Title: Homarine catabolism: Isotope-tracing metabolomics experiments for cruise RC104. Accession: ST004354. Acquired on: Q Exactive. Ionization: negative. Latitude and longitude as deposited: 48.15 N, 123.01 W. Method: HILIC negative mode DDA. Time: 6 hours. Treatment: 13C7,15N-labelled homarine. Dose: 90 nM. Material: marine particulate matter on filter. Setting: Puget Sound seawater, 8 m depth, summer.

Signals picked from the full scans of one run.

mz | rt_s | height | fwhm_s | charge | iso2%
73.028 | 986 | 2.7e4 | 70 | - | -
164.045 | 986 | 2.5e4 | 29 | - | -
179.057 | 986 | 2.2e4 | 4 | - | -
212.025 | 986 | 1.9e4 | 95 | - | -
115.014 | 986 | 1.8e4 | 6 | - | -
184.062 | 986 | 1.7e4 | 6 | - | -
61.115 | 987 | 6.1e4 | 8 | - | -
90.932 | 987 | 1.3e4 | 27 | - | -
264.943 | 987 | 1.3e4 | 7 | - | -
199.956 | 987 | 1.2e4 | 13 | - | -
232.924 | 989 | 1.6e4 | 17 | - | -
117.091 | 989 | 1.3e4 | 60 | - | -
203.093 | 989 | 1.3e4 | 17 | - | -
158.955 | 989 | 1.3e4 | 50 | - | -
241.923 | 989 | 1.3e4 | 11 | - | -
121.028 | 990 | 2.2e4 | 6 | - | -
138.030 | 990 | 2.2e4 | 64 | - | -
212.124 | 990 | 1.6e4 | 11 | - | -
93.000 | 990 | 1.6e4 | 19 | - | -
92.974 | 990 | 1.4e4 | 69 | - | -
322.918 | 990 | 1.2e4 | 8 | - | -
177.932 | 990 | 1.2e4 | 14 | - | -
212.132 | 992 | 3.2e4 | 19 | - | -
157.010 | 992 | 1.6e4 | 14 | - | -
194.905 | 992 | 1.6e4 | 37 | - | -
67.029 | 992 | 1.5e4 | 15 | - | -
61.115 | 993 | 6.8e4 | 20 | - | -
138.018 | 993 | 1.4e4 | 39 | - | -
121.039 | 996 | 5.1e4 | 43 | - | -
186.078 | 996 | 4.4e4 | 35 | - | -
61.017 | 996 | 3.9e4 | 13 | - | -
121.028 | 996 | 2.8e4 | 9 | - | -
190.072 | 996 | 2.7e4 | 23 | - | -
61.025 | 996 | 1.4e4 | 42 | - | -
174.077 | 996 | 1.4e4 | 8 | - | -
273.925 | 996 | 1.3e4 | 24 | - | -
162.077 | 996 | 1.3e4 | 13 | - | -
117.045 | 996 | 1.3e4 | 8 | - | -
94.040 | 996 | 1.2e4 | 5 | - | -
120.019 | 997 | 2.0e4 | 21 | - | -
